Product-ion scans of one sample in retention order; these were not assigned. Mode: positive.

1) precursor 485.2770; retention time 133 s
#1 59.0524(8)
#2 82.0672(6)
#3 100.1107(7)
#4 107.0533(11)
#5 117.0598(8)
#6 126.0903(7)
#7 136.1181(6)
#8 141.1182(5)
#9 187.0934(8)
#10 199.0828(6)
#11 227.0592(7)
#12 245.0725(26)
#13 246.0759(6)
#14 279.0756(6)
#15 319.9462(6)
#16 327.9066(6)
#17 368.2513(7)
#18 370.3062(6)
#19 372.3838(6)
#20 417.0714(6)
#21 425.7939(12)
#22 485.2818(100)

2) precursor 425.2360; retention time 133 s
#1 91.0610(11)
#2 95.0935(10)
#3 117.0726(12)
#4 120.0848(13)
#5 125.0190(11)
#6 136.0581(10)
#7 136.0757(11)
#8 144.0817(23)
#9 145.0927(14)
#10 150.0651(9)
#11 174.1323(100)
#12 175.1359(11)
#13 201.0293(8)
#14 210.9992(8)
#15 246.1400(11)
#16 259.1011(67)
#17 259.1434(11)
#18 322.9724(9)
#19 331.2130(14)
#20 336.8729(16)
#21 347.8068(8)
#22 425.2387(51)

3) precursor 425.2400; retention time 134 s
#1 144.0952(4)
#2 147.0452(5)
#3 149.0193(12)
#4 149.0607(5)
#5 174.1325(23)
#6 175.1337(8)
#7 185.1395(12)
#8 217.1264(9)
#9 246.1273(5)
#10 247.1147(5)
#11 259.0998(60)
#12 259.1374(5)
#13 260.0999(5)
#14 263.2033(9)
#15 285.1416(4)
#16 313.1782(12)
#17 328.1744(5)
#18 347.8117(15)
#19 363.2266(4)
#20 407.2238(19)
#21 408.2305(6)
#22 425.2357(100)

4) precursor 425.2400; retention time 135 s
#1 91.0568(9)
#2 95.0887(4)
#3 117.0730(3)
#4 120.0844(4)
#5 129.0752(5)
#6 134.0677(3)
#7 141.0762(4)
#8 159.1080(5)
#9 163.0400(4)
#10 174.1313(17)
#11 194.1217(5)
#12 241.1029(4)
#13 259.1009(43)
#14 260.0966(5)
#15 261.1056(4)
#16 286.1492(5)
#17 330.8194(6)
#18 363.2317(4)
#19 364.1044(4)
#20 365.8410(5)
#21 407.2259(14)
#22 425.2362(100)

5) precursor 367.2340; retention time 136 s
#1 79.0577(32)
#2 91.0568(100)
#3 103.0551(22)
#4 105.0732(61)
#5 115.0569(41)
#6 117.0716(48)
#7 119.0883(22)
#8 128.0661(53)
#9 129.0732(83)
#10 131.0882(61)
#11 141.0736(32)
#12 142.0818(39)
#13 143.0886(32)
#14 154.0810(27)
#15 155.0907(47)
#16 157.1056(31)
#17 165.0734(44)
#18 167.0899(41)
#19 169.1056(24)
#20 171.1240(29)
#21 193.1033(29)
#22 209.1374(23)

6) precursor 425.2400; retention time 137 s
#1 132.0879(3)
#2 149.0606(3)
#3 163.0735(2)
#4 164.0845(3)
#5 174.1328(4)
#6 217.1225(2)
#7 219.1167(2)
#8 231.1047(2)
#9 245.1159(4)
#10 246.1216(4)
#11 254.9967(2)
#12 258.1992(2)
#13 259.0993(36)
#14 259.1358(2)
#15 313.1783(4)
#16 331.2191(2)
#17 389.2094(4)
#18 404.1986(1)
#19 407.2313(8)
#20 408.2283(6)
#21 417.1481(2)
#22 425.2350(100)

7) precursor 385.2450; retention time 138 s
#1 79.0583(26)
#2 91.0574(63)
#3 93.0729(23)
#4 95.0512(21)
#5 97.1045(29)
#6 105.0729(33)
#7 115.0573(40)
#8 116.0594(23)
#9 117.0734(75)
#10 128.0658(35)
#11 129.0739(100)
#12 131.0898(57)
#13 141.0749(44)
#14 143.0890(35)
#15 145.1047(24)
#16 153.0741(23)
#17 155.0899(41)
#18 165.0720(50)
#19 167.0909(29)
#20 169.1055(25)
#21 179.0901(26)
#22 181.1006(25)

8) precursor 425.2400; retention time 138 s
#1 146.1757(2)
#2 149.0626(4)
#3 163.0397(2)
#4 174.1323(5)
#5 175.1316(2)
#6 213.0880(4)
#7 217.1257(3)
#8 219.0954(2)
#9 229.9222(2)
#10 232.1140(2)
#11 245.1293(3)
#12 246.1292(5)
#13 259.0999(49)
#14 259.1389(2)
#15 260.1065(7)
#16 313.1828(7)
#17 324.6628(2)
#18 353.2305(2)
#19 371.2030(2)
#20 389.2162(4)
#21 407.2295(9)
#22 425.2395(100)

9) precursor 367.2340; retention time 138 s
#1 79.0576(28)
#2 91.0579(80)
#3 95.0889(20)
#4 105.0736(100)
#5 115.0570(40)
#6 117.0728(57)
#7 119.0892(21)
#8 128.0648(41)
#9 129.0715(84)
#10 131.0886(72)
#11 141.0729(57)
#12 142.0816(28)
#13 143.0882(55)
#14 145.1058(25)
#15 153.0737(29)
#16 155.0896(61)
#17 157.1045(27)
#18 165.0746(25)
#19 167.0889(49)
#20 168.0954(23)
#21 169.1068(30)
#22 179.0878(31)

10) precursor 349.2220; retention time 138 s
#1 91.0580(54)
#2 105.0745(21)
#3 117.0734(44)
#4 128.0650(29)
#5 129.0725(38)
#6 131.0887(38)
#7 141.0744(83)
#8 143.0894(24)
#9 145.1080(21)
#10 153.0755(35)
#11 154.0835(26)
#12 155.0914(55)
#13 165.0727(43)
#14 167.0880(100)
#15 169.1040(51)
#16 178.0801(27)
#17 179.0919(33)
#18 181.1063(39)
#19 193.1061(25)
#20 195.1222(41)
#21 207.1207(28)
#22 209.1378(29)

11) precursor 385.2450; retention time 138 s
#1 79.0558(16)
#2 88.0265(17)
#3 91.0580(73)
#4 97.1042(28)
#5 105.0740(29)
#6 115.0593(20)
#7 116.0612(24)
#8 117.0736(72)
#9 119.0899(25)
#10 128.0651(32)
#11 129.0733(100)
#12 131.0892(72)
#13 141.0744(32)
#14 143.0887(33)
#15 155.0894(32)
#16 157.1072(27)
#17 165.0724(25)
#18 167.0901(30)
#19 168.0956(20)
#20 169.1033(26)
#21 170.1115(16)
#22 181.1066(16)

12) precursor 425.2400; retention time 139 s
#1 132.0842(1)
#2 147.0422(2)
#3 149.0640(6)
#4 163.0798(2)
#5 174.1214(3)
#6 174.1372(2)
#7 213.0953(2)
#8 231.1037(2)
#9 231.1340(4)
#10 246.1229(3)
#11 246.1363(1)
#12 247.1299(1)
#13 259.1001(43)
#14 260.0985(6)
#15 313.1821(7)
#16 352.2250(1)
#17 363.2244(2)
#18 363.2604(1)
#19 389.2087(3)
#20 407.2230(9)
#21 408.2220(1)
#22 425.2356(100)

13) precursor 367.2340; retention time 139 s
#1 77.0416(33)
#2 79.0575(20)
#3 91.0576(100)
#4 105.0737(60)
#5 115.0583(32)
#6 117.0741(50)
#7 128.0666(46)
#8 129.0729(85)
#9 131.0894(63)
#10 141.0737(49)
#11 142.0806(20)
#12 143.0890(39)
#13 145.1045(28)
#14 153.0748(20)
#15 154.0810(27)
#16 155.0902(45)
#17 157.1042(27)
#18 165.0743(26)
#19 167.0914(48)
#20 169.1045(43)
#21 171.1209(30)
#22 181.1064(45)

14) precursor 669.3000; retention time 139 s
#1 91.0461(8)
#2 128.0693(3)
#3 129.0739(4)
#4 135.0414(10)
#5 143.0876(3)
#6 185.0415(4)
#7 243.0452(4)
#8 301.0615(32)
#9 301.1539(3)
#10 303.0752(100)
#11 305.0776(3)
#12 388.1748(3)
#13 389.2087(20)
#14 390.2210(5)
#15 391.2317(52)
#16 392.2259(3)
#17 399.4318(5)
#18 407.2287(18)
#19 426.2555(5)
#20 574.7676(5)
#21 627.3981(3)
#22 669.2952(32)

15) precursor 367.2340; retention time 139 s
#1 91.0578(97)
#2 95.0880(30)
#3 105.0727(80)
#4 115.0560(30)
#5 117.0725(62)
#6 119.0896(27)
#7 128.0650(46)
#8 129.0735(100)
#9 131.0897(70)
#10 141.0738(61)
#11 142.0815(30)
#12 143.0906(36)
#13 145.1048(35)
#14 153.0725(25)
#15 155.0886(47)
#16 157.1072(29)
#17 165.0735(34)
#18 167.0880(28)
#19 169.1042(41)
#20 181.1058(44)
#21 209.1370(32)
#22 324.3297(38)

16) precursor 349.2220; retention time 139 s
#1 91.0578(48)
#2 115.0621(29)
#3 117.0727(31)
#4 129.0728(100)
#5 131.0864(32)
#6 141.0746(83)
#7 143.0912(47)
#8 155.0890(72)
#9 157.1061(29)
#10 165.0741(88)
#11 166.0799(72)
#12 167.0882(36)
#13 168.0967(33)
#14 178.0772(27)
#15 179.0876(64)
#16 181.1036(58)
#17 183.1243(27)
#18 193.1080(50)
#19 195.1207(43)
#20 205.9734(36)
#21 208.1199(39)
#22 261.1624(25)

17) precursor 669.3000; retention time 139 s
#1 119.0907(8)
#2 157.0696(11)
#3 164.0792(7)
#4 165.0791(7)
#5 174.1312(13)
#6 241.0928(6)
#7 261.1381(8)
#8 285.0693(7)
#9 301.0556(37)
#10 302.0632(9)
#11 303.0721(100)
#12 304.0787(22)
#13 387.1647(6)
#14 389.1885(21)
#15 389.2156(55)
#16 390.2264(15)
#17 391.2336(36)
#18 392.2326(13)
#19 425.2357(8)
#20 557.2225(7)
#21 654.3434(12)
#22 669.3039(43)

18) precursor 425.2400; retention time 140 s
#1 117.0743(4)
#2 132.0781(5)
#3 136.0677(3)
#4 149.0603(12)
#5 158.1070(3)
#6 174.1328(17)
#7 175.1317(3)
#8 179.1024(3)
#9 200.1421(3)
#10 231.1369(3)
#11 245.1206(11)
#12 257.1165(4)
#13 259.0998(42)
#14 260.0949(3)
#15 260.1146(3)
#16 260.1418(3)
#17 301.1697(3)
#18 331.2194(3)
#19 381.2141(4)
#20 407.2238(10)
#21 408.2364(3)
#22 425.2353(100)

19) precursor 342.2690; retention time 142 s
#1 56.0539(3)
#2 67.0565(3)
#3 74.0633(100)
#4 77.0426(6)
#5 79.0543(6)
#6 81.0738(10)
#7 83.0902(9)
#8 84.0463(16)
#9 85.0479(4)
#10 91.0584(6)
#11 93.0733(19)
#12 95.0895(20)
#13 102.0574(63)
#14 107.0907(7)
#15 109.1031(4)
#16 109.1105(12)
#17 120.0694(71)
#18 121.1050(6)
#19 123.1203(5)
#20 135.1195(6)
#21 181.0902(3)
#22 324.1962(4)

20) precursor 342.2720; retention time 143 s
#1 74.0639(72)
#2 77.0409(13)
#3 79.0574(6)
#4 81.0752(9)
#5 91.0584(7)
#6 93.0695(6)
#7 95.0883(24)
#8 102.0598(58)
#9 104.0725(6)
#10 107.0927(7)
#11 109.1038(8)
#12 120.0700(100)
#13 120.0943(9)
#14 120.1127(5)
#15 121.1058(9)
#16 122.1042(5)
#17 139.1078(5)
#18 187.0977(8)
#19 241.0667(5)
#20 256.9127(9)
#21 268.9101(10)
#22 324.2527(6)

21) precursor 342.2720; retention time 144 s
#1 55.0575(4)
#2 67.0580(4)
#3 74.0627(54)
#4 79.0536(4)
#5 81.0751(4)
#6 83.0828(5)
#7 85.0518(5)
#8 93.0718(14)
#9 102.0582(100)
#10 107.0910(5)
#11 110.1081(10)
#12 120.0704(46)
#13 120.1253(4)
#14 128.0536(4)
#15 169.1065(6)
#16 176.0738(4)
#17 209.8799(8)
#18 223.1600(4)
#19 226.0445(5)
#20 242.8966(8)
#21 258.9043(13)
#22 278.2581(16)

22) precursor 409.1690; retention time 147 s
#1 74.0653(3)
#2 84.0864(4)
#3 107.0894(4)
#4 115.0229(3)
#5 132.0800(2)
#6 136.0701(6)
#7 137.0058(3)
#8 141.0755(2)
#9 152.1123(3)
#10 153.0873(4)
#11 158.1032(3)
#12 161.1006(3)
#13 206.0952(3)
#14 211.1450(3)
#15 228.8951(6)
#16 260.0416(3)
#17 284.7587(3)
#18 286.8478(4)
#19 290.1260(3)
#20 321.0640(5)
#21 391.2557(7)
#22 409.1732(100)

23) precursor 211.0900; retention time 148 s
#1 112.8980(6)
#2 115.0562(67)
#3 116.0579(9)
#4 138.0361(5)
#5 139.0532(13)
#6 140.0524(53)
#7 141.0551(7)
#8 142.0643(7)
#9 143.0793(4)
#10 164.0530(3)
#11 166.0679(14)
#12 167.0668(35)
#13 168.0722(47)
#14 169.0814(100)
#15 170.0890(14)
#16 185.0773(10)
#17 192.0635(11)
#18 192.0731(11)
#19 192.0830(7)
#20 193.0833(81)
#21 194.0785(4)
#22 194.0890(5)

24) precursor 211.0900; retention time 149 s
#1 113.0391(3)
#2 114.0343(2)
#3 115.0584(59)
#4 139.0568(7)
#5 140.0536(38)
#6 141.0551(15)
#7 142.0733(8)
#8 151.0138(4)
#9 164.0541(3)
#10 165.0667(2)
#11 166.0593(3)
#12 166.0705(9)
#13 167.0638(26)
#14 168.0687(17)
#15 169.0798(100)
#16 170.0900(7)
#17 184.1187(3)
#18 185.0775(2)
#19 192.0727(14)
#20 193.0812(49)
#21 194.0825(4)
#22 211.0929(13)

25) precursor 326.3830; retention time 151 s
#1 149.9439(2)
#2 166.0712(1)
#3 184.2089(3)
#4 186.2256(36)
#5 187.2271(6)
#6 192.8778(2)
#7 207.8793(2)
#8 208.8783(2)
#9 209.8793(100)
#10 210.8799(12)
#11 211.8777(5)
#12 225.8908(2)
#13 227.8901(35)
#14 228.8890(2)
#15 229.0897(1)
#16 245.9009(5)
#17 263.9039(1)
#18 326.3844(62)

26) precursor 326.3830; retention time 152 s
#1 116.0581(1)
#2 128.0549(2)
#3 135.0840(1)
#4 164.9341(3)
#5 184.2117(4)
#6 185.8253(1)
#7 186.2262(51)
#8 187.2282(5)
#9 191.8698(1)
#10 192.8741(4)
#11 207.8815(5)
#12 209.8787(75)
#13 210.8778(10)
#14 211.8770(5)
#15 227.8907(36)
#16 228.8930(2)
#17 245.8993(6)
#18 247.8838(1)
#19 263.9092(3)
#20 295.2043(1)
#21 320.2033(1)
#22 326.3825(100)

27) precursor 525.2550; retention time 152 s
#1 81.0727(10)
#2 87.0606(3)
#3 93.0734(5)
#4 95.0911(6)
#5 105.0713(6)
#6 115.0571(4)
#7 116.0609(8)
#8 141.0162(4)
#9 142.0736(3)
#10 143.1001(4)
#11 167.0873(4)
#12 198.1295(4)
#13 224.1189(5)
#14 243.9855(5)
#15 301.1905(3)
#16 305.1378(4)
#17 326.1053(4)
#18 363.1977(6)
#19 364.1989(4)
#20 407.2262(100)
#21 408.2304(39)
#22 409.2265(6)

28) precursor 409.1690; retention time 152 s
#1 119.0848(4)
#2 120.0840(1)
#3 129.0685(2)
#4 136.0623(1)
#5 138.0876(1)
#6 147.0940(1)
#7 165.0967(2)
#8 174.1902(1)
#9 214.0540(1)
#10 225.9342(2)
#11 247.0101(1)
#12 286.8718(1)
#13 289.1128(5)
#14 290.9813(2)
#15 294.2153(2)
#16 305.0211(2)
#17 307.0474(2)
#18 309.8195(4)
#19 349.1442(2)
#20 352.2650(16)
#21 353.2642(2)
#22 409.1677(100)

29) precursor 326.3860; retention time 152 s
#1 71.0903(1)
#2 116.0557(2)
#3 149.9462(1)
#4 158.9717(2)
#5 167.9214(1)
#6 168.9740(1)
#7 184.2103(6)
#8 186.2260(62)
#9 187.2251(6)
#10 207.8868(6)
#11 209.8790(78)
#12 210.8802(5)
#13 210.9201(1)
#14 211.0335(1)
#15 211.8751(2)
#16 225.8934(5)
#17 226.8984(1)
#18 227.8907(38)
#19 228.8909(2)
#20 229.8898(2)
#21 245.9011(6)
#22 326.3847(100)

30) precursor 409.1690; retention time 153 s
#1 115.0594(4)
#2 121.1042(10)
#3 129.0775(11)
#4 131.0526(3)
#5 131.0910(9)
#6 136.0301(4)
#7 157.0992(9)
#8 175.1111(6)
#9 179.0825(3)
#10 182.0600(4)
#11 194.0621(4)
#12 207.1278(3)
#13 208.9881(5)
#14 273.0605(6)
#15 279.1827(4)
#16 279.2035(4)
#17 290.9921(3)
#18 292.9816(9)
#19 338.8545(3)
#20 352.2730(7)
#21 353.2711(13)
#22 409.1734(100)

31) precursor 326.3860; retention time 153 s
#1 83.0551(2)
#2 116.0656(1)
#3 121.9150(2)
#4 144.1387(2)
#5 149.9491(2)
#6 179.1180(1)
#7 184.2122(4)
#8 185.2188(1)
#9 186.2261(52)
#10 187.2280(6)
#11 192.8723(4)
#12 207.8806(5)
#13 207.8954(1)
#14 209.8784(100)
#15 210.8789(10)
#16 211.8753(2)
#17 225.8966(2)
#18 227.8895(29)
#19 229.8851(1)
#20 245.9020(5)
#21 255.0293(1)
#22 326.3855(100)

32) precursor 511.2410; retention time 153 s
#1 79.0572(3)
#2 91.0565(3)
#3 93.0735(2)
#4 95.0849(2)
#5 117.0748(2)
#6 119.0885(2)
#7 129.0726(3)
#8 131.0858(3)
#9 141.0773(2)
#10 169.1035(3)
#11 183.0856(2)
#12 213.0928(3)
#13 217.1292(2)
#14 241.0845(2)
#15 363.2025(11)
#16 364.2003(4)
#17 388.0646(6)
#18 389.0739(2)
#19 390.0649(2)
#20 407.2268(100)
#21 408.2312(28)
#22 409.2330(2)

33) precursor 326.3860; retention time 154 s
#1 81.0735(3)
#2 97.9687(1)
#3 116.0576(1)
#4 121.9130(2)
#5 124.0286(1)
#6 170.0996(3)
#7 184.2093(3)
#8 186.2264(34)
#9 187.2307(4)
#10 198.9282(2)
#11 207.8801(3)
#12 207.9011(2)
#13 209.8792(100)
#14 209.9196(1)
#15 210.8788(8)
#16 211.8741(2)
#17 225.8850(1)
#18 227.8900(35)
#19 229.8867(2)
#20 245.8903(3)
#21 245.9057(11)
#22 326.3841(84)

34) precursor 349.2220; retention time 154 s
#1 91.0564(40)
#2 105.0712(30)
#3 128.0654(49)
#4 129.0726(100)
#5 131.0907(50)
#6 141.0735(56)
#7 143.0875(33)
#8 153.0738(53)
#9 154.0820(52)
#10 155.0888(74)
#11 157.1031(33)
#12 165.0754(37)
#13 166.0794(29)
#14 167.0885(72)
#15 168.0958(37)
#16 169.1051(41)
#17 178.0850(41)
#18 181.1066(70)
#19 183.1214(32)
#20 195.1217(30)
#21 209.1360(28)
#22 221.1388(28)

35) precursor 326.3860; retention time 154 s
#1 57.0770(1)
#2 105.0716(1)
#3 106.0176(1)
#4 139.0030(1)
#5 149.9440(2)
#6 153.0793(3)
#7 177.0666(2)
#8 184.2132(4)
#9 186.2264(32)
#10 187.2364(1)
#11 196.0759(1)
#12 207.8798(5)
#13 209.8786(100)
#14 209.9190(2)
#15 210.8793(7)
#16 211.8745(3)
#17 225.9007(6)
#18 227.8904(44)
#19 228.8906(6)
#20 245.8990(2)
#21 326.3857(60)

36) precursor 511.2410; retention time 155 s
#1 79.0556(1)
#2 91.0576(3)
#3 105.0720(2)
#4 107.0532(2)
#5 117.0749(2)
#6 128.0665(1)
#7 129.0724(3)
#8 131.0882(2)
#9 141.0758(2)
#10 143.0899(2)
#11 155.0915(2)
#12 181.1041(2)
#13 213.0970(2)
#14 217.1236(5)
#15 241.0892(3)
#16 363.2004(13)
#17 364.2039(2)
#18 388.0667(3)
#19 389.0686(2)
#20 407.2270(100)
#21 408.2302(29)
#22 409.2336(2)

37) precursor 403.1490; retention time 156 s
#1 163.0778(3)
#2 165.0233(3)
#3 165.0549(5)
#4 169.0135(2)
#5 183.0350(13)
#6 211.0281(9)
#7 232.0685(2)
#8 258.0570(2)
#9 259.0624(2)
#10 301.0764(6)
#11 302.0825(2)
#12 312.0710(2)
#13 315.0570(4)
#14 327.0937(7)
#15 329.0681(3)
#16 330.0768(9)
#17 343.0537(2)
#18 345.1049(3)
#19 355.0879(3)
#20 358.0767(7)
#21 373.0981(100)
#22 374.1004(13)

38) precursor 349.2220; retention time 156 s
#1 77.0410(37)
#2 91.0575(45)
#3 105.0723(43)
#4 115.0579(31)
#5 117.0742(45)
#6 128.0642(70)
#7 129.0721(74)
#8 141.0745(100)
#9 143.0881(48)
#10 153.0739(49)
#11 154.0818(30)
#12 155.0909(91)
#13 157.1063(31)
#14 165.0743(49)
#15 166.0787(37)
#16 167.0903(93)
#17 169.1040(57)
#18 179.0898(44)
#19 181.1046(84)
#20 195.1213(31)
#21 197.1360(38)
#22 209.1391(45)

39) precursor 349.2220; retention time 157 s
#1 115.0564(34)
#2 117.0732(32)
#3 128.0653(66)
#4 129.0723(78)
#5 130.0744(36)
#6 131.0900(32)
#7 141.0739(91)
#8 142.0809(36)
#9 147.0820(29)
#10 153.0745(31)
#11 155.0914(47)
#12 156.0955(33)
#13 165.0745(73)
#14 166.0817(37)
#15 167.0889(100)
#16 168.0987(40)
#17 169.1044(44)
#18 179.0917(49)
#19 181.1073(50)
#20 183.1184(34)
#21 195.1228(50)
#22 233.1303(42)

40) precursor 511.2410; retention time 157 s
#1 77.0440(2)
#2 79.0598(2)
#3 91.0558(3)
#4 95.0885(3)
#5 105.0734(2)
#6 115.0500(2)
#7 117.0726(3)
#8 119.0903(2)
#9 128.0679(2)
#10 129.0749(2)
#11 131.0908(3)
#12 141.0736(3)
#13 143.0856(2)
#14 165.0746(2)
#15 217.1288(1)
#16 241.0847(3)
#17 363.2012(13)
#18 364.2092(2)
#19 388.0613(4)
#20 407.2257(100)
#21 408.2321(22)
#22 409.2339(2)

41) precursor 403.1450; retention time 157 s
#1 103.0575(4)
#2 165.0588(6)
#3 168.0057(6)
#4 183.0306(14)
#5 183.0414(5)
#6 259.0703(11)
#7 287.0500(5)
#8 301.0735(10)
#9 303.0701(8)
#10 308.1895(4)
#11 315.0524(7)
#12 327.0925(20)
#13 328.0955(5)
#14 329.0729(5)
#15 330.0799(11)
#16 345.0940(11)
#17 357.0674(5)
#18 358.0704(23)
#19 360.0600(6)
#20 373.0982(100)
#21 374.1023(22)
#22 375.0922(9)

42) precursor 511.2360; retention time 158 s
#1 94.0736(2)
#2 103.0568(2)
#3 105.0772(4)
#4 109.0637(2)
#5 115.0566(3)
#6 131.0890(2)
#7 151.0647(2)
#8 169.1059(2)
#9 173.1034(3)
#10 181.1068(3)
#11 183.1228(2)
#12 203.0829(2)
#13 213.0908(3)
#14 215.1020(4)
#15 241.0918(6)
#16 363.1982(12)
#17 388.0670(2)
#18 388.0834(2)
#19 407.2272(100)
#20 408.2296(26)
#21 409.2394(3)
#22 467.2790(3)

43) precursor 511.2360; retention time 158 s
#1 77.0437(4)
#2 105.0744(5)
#3 119.0909(3)
#4 131.0834(7)
#5 133.0986(4)
#6 143.0875(4)
#7 155.0884(9)
#8 181.1014(3)
#9 213.0836(5)
#10 217.1210(3)
#11 224.9700(5)
#12 236.1603(7)
#13 241.0849(3)
#14 242.0748(16)
#15 346.0052(4)
#16 363.1961(8)
#17 388.0641(6)
#18 389.0685(3)
#19 407.2261(100)
#20 408.2309(14)
#21 409.2302(7)
#22 448.7493(4)

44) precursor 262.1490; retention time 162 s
#1 79.0538(2)
#2 116.0608(2)
#3 145.0684(2)
#4 145.0958(2)
#5 146.0644(3)
#6 146.0978(4)
#7 147.0846(3)
#8 160.1154(3)
#9 172.0833(3)
#10 186.0945(16)
#11 187.1029(21)
#12 188.1093(6)
#13 202.1253(5)
#14 203.1357(21)
#15 205.0795(3)
#16 206.0855(5)
#17 232.1019(15)
#18 234.1031(1)
#19 246.1173(100)
#20 247.1226(39)
#21 248.1251(3)
#22 262.1508(32)

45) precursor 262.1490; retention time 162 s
#1 144.0843(4)
#2 145.0945(2)
#3 146.0666(5)
#4 146.0985(6)
#5 160.0780(2)
#6 160.1141(3)
#7 172.0793(4)
#8 173.0834(2)
#9 186.0951(14)
#10 187.1022(15)
#11 188.1075(3)
#12 202.1252(5)
#13 203.1348(16)
#14 204.1375(2)
#15 205.0777(3)
#16 206.0867(3)
#17 232.1024(14)
#18 233.1096(2)
#19 246.1162(100)
#20 247.1240(37)
#21 248.1264(7)
#22 262.1497(26)

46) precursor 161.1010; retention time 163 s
#1 77.0414(39)
#2 78.0480(5)
#3 79.0578(11)
#4 91.0580(45)
#5 93.0722(6)
#6 103.0572(51)
#7 104.0608(4)
#8 105.0737(38)
#9 106.0775(8)
#10 115.0580(29)
#11 116.0639(11)
#12 117.0745(22)
#13 121.0675(39)
#14 127.0585(30)
#15 128.0657(32)
#16 129.0706(12)
#17 129.1084(4)
#18 131.0530(100)
#19 132.0565(10)
#20 144.0632(5)
#21 145.0690(55)
#22 146.0766(36)

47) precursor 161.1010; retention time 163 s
#1 77.0416(39)
#2 79.0556(10)
#3 91.0571(53)
#4 93.0723(5)
#5 102.0475(9)
#6 103.0575(63)
#7 104.0628(6)
#8 105.0733(42)
#9 115.0579(45)
#10 116.0623(16)
#11 117.0723(25)
#12 121.0672(51)
#13 122.0713(7)
#14 127.0577(40)
#15 128.0663(44)
#16 129.0698(7)
#17 131.0532(100)
#18 132.0581(16)
#19 133.1052(9)
#20 145.0682(64)
#21 146.0747(45)
#22 161.1031(9)

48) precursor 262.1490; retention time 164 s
#1 130.0678(2)
#2 144.0871(2)
#3 145.0683(3)
#4 145.0900(3)
#5 146.0647(2)
#6 146.0996(4)
#7 160.1154(2)
#8 172.0804(2)
#9 173.0867(3)
#10 186.0957(11)
#11 187.1031(15)
#12 188.1134(4)
#13 202.1275(5)
#14 203.1346(16)
#15 204.1373(3)
#16 205.0755(3)
#17 206.0847(4)
#18 232.1011(14)
#19 246.1176(100)
#20 247.1233(31)
#21 248.1220(3)
#22 262.1489(30)

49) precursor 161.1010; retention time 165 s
#1 77.0415(43)
#2 79.0568(7)
#3 91.0575(47)
#4 93.0720(5)
#5 102.0491(11)
#6 103.0576(39)
#7 105.0733(52)
#8 115.0574(37)
#9 116.0640(10)
#10 117.0720(32)
#11 121.0682(52)
#12 127.0574(29)
#13 128.0659(40)
#14 129.0722(7)
#15 131.0527(100)
#16 131.0875(6)
#17 132.0563(16)
#18 141.0747(5)
#19 144.0616(4)
#20 145.0684(47)
#21 146.0754(34)
#22 161.1012(4)

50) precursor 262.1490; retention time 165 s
#1 118.0695(2)
#2 131.0704(2)
#3 144.0862(2)
#4 145.0657(2)
#5 145.0945(3)
#6 146.0629(2)
#7 146.1010(6)
#8 147.0693(4)
#9 173.0868(4)
#10 186.0954(12)
#11 187.1021(18)
#12 188.1079(6)
#13 202.1271(4)
#14 203.1356(15)
#15 204.1349(3)
#16 205.0782(3)
#17 206.0879(3)
#18 232.1030(16)
#19 246.1180(100)
#20 247.1239(35)
#21 248.1303(3)
#22 262.1485(25)

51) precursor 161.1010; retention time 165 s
#1 77.0416(41)
#2 79.0565(6)
#3 91.0569(51)
#4 93.0726(5)
#5 102.0473(7)
#6 103.0574(61)
#7 104.0628(8)
#8 105.0732(54)
#9 106.0747(7)
#10 107.0532(8)
#11 115.0577(38)
#12 117.0723(22)
#13 121.0682(58)
#14 127.0587(35)
#15 128.0645(35)
#16 129.0705(10)
#17 131.0528(100)
#18 132.0561(19)
#19 133.1030(7)
#20 145.0681(55)
#21 146.0753(48)
#22 161.0985(10)

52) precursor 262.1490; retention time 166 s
#1 131.0754(3)
#2 145.0655(2)
#3 145.0921(3)
#4 146.0697(2)
#5 146.0989(2)
#6 147.0772(2)
#7 172.0789(4)
#8 173.0871(3)
#9 186.0960(13)
#10 187.1028(15)
#11 188.1109(2)
#12 202.1279(6)
#13 203.1333(12)
#14 204.1410(2)
#15 205.0791(3)
#16 206.0873(4)
#17 232.1013(16)
#18 233.1126(2)
#19 246.1175(100)
#20 247.1234(31)
#21 248.1238(5)
#22 262.1496(27)

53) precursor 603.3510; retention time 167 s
#1 139.9613(5)
#2 156.0968(5)
#3 199.1463(10)
#4 204.1040(20)
#5 263.8670(4)
#6 286.1884(11)
#7 288.1667(39)
#8 313.0397(4)
#9 330.1803(5)
#10 347.1984(5)
#11 380.2278(100)
#12 381.2349(30)
#13 406.2003(7)
#14 422.2339(5)
#15 470.2932(5)
#16 485.7577(5)
#17 508.2991(4)
#18 511.2979(7)
#19 512.2934(14)
#20 559.3633(5)
#21 585.3452(14)
#22 587.3405(8)

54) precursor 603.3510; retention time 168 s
#1 127.0809(5)
#2 161.1046(6)
#3 198.1350(6)
#4 204.0943(5)
#5 204.1049(24)
#6 266.1614(7)
#7 286.1883(9)
#8 287.1912(11)
#9 288.1609(36)
#10 322.1911(10)
#11 330.1694(6)
#12 330.8907(7)
#13 380.2303(100)
#14 381.2250(40)
#15 398.2263(7)
#16 422.2270(10)
#17 471.2722(6)
#18 493.2767(11)
#19 511.2921(18)
#20 529.1115(6)
#21 585.3192(11)
#22 603.3592(10)

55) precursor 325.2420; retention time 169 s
#1 84.9640(1)
#2 94.0375(1)
#3 97.0059(1)
#4 156.1334(2)
#5 167.0615(2)
#6 180.9204(4)
#7 184.2183(1)
#8 187.2250(1)
#9 192.8760(1)
#10 192.9872(2)
#11 208.8876(1)
#12 209.8791(100)
#13 209.9462(1)
#14 210.8800(12)
#15 223.1052(3)
#16 227.8877(45)
#17 228.8904(2)
#18 245.8982(7)
#19 251.9073(4)
#20 268.9074(2)
#21 269.0591(2)
#22 305.1895(1)

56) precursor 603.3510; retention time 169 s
#1 164.1114(5)
#2 199.1075(5)
#3 204.1014(16)
#4 208.1397(5)
#5 209.0999(5)
#6 230.0807(12)
#7 266.1526(5)
#8 268.1636(10)
#9 288.1638(42)
#10 289.1693(14)
#11 326.0222(7)
#12 378.2455(8)
#13 380.2272(100)
#14 381.2167(8)
#15 381.2333(8)
#16 381.2453(6)
#17 382.2394(16)
#18 421.2490(6)
#19 422.2221(10)
#20 512.2921(9)
#21 585.3521(15)
#22 603.3539(12)

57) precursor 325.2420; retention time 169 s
#1 89.9391(1)
#2 94.0407(2)
#3 167.9252(1)
#4 186.2281(3)
#5 198.9393(4)
#6 207.8832(4)
#7 209.8783(100)
#8 209.9798(1)
#9 210.8790(12)
#10 211.9537(2)
#11 225.8889(2)
#12 227.8909(42)
#13 228.8941(9)
#14 240.8992(1)
#15 245.8973(3)
#16 250.9078(1)
#17 310.1792(1)

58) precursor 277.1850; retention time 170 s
#1 55.9393(9)
#2 106.0606(15)
#3 117.0715(25)
#4 119.0886(10)
#5 120.0844(8)
#6 128.0648(9)
#7 132.9053(100)
#8 133.0162(15)
#9 133.9124(82)
#10 134.9129(14)
#11 135.9163(22)
#12 136.9157(10)
#13 149.9108(91)
#14 150.9185(36)
#15 151.9256(43)
#16 167.9200(31)
#17 179.0975(20)
#18 179.1114(43)
#19 180.1120(11)
#20 201.0568(11)
#21 217.1654(14)
#22 235.1779(42)

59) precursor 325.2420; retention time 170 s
#1 108.0544(2)
#2 109.0732(2)
#3 131.9953(2)
#4 165.0549(3)
#5 166.0697(2)
#6 167.9593(1)
#7 192.8742(2)
#8 198.9325(1)
#9 207.8852(6)
#10 208.8780(1)
#11 209.8794(100)
#12 209.9176(1)
#13 210.8802(15)
#14 225.8898(3)
#15 225.9152(1)
#16 227.8882(52)
#17 245.9048(4)
#18 250.9056(4)
#19 277.2047(1)

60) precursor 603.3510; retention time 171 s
#1 132.0462(5)
#2 186.0877(6)
#3 199.0845(6)
#4 204.1059(5)
#5 225.0917(11)
#6 266.1549(15)
#7 275.1719(5)
#8 288.1606(41)
#9 304.1944(6)
#10 330.1743(9)
#11 341.9731(5)
#12 380.2302(100)
#13 381.2331(38)
#14 394.2356(6)
#15 422.2393(5)
#16 467.2912(5)
#17 485.7636(20)
#18 486.7908(5)
#19 494.2871(5)
#20 511.2873(13)
#21 512.2920(9)
#22 560.3525(15)

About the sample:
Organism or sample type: Bacillus velezensis
Mass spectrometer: Xevo G2 Q-Tof
Preparation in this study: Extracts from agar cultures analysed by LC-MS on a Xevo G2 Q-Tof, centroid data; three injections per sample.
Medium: PDA
Treatment: monoculture (no co-culture partner)
Study: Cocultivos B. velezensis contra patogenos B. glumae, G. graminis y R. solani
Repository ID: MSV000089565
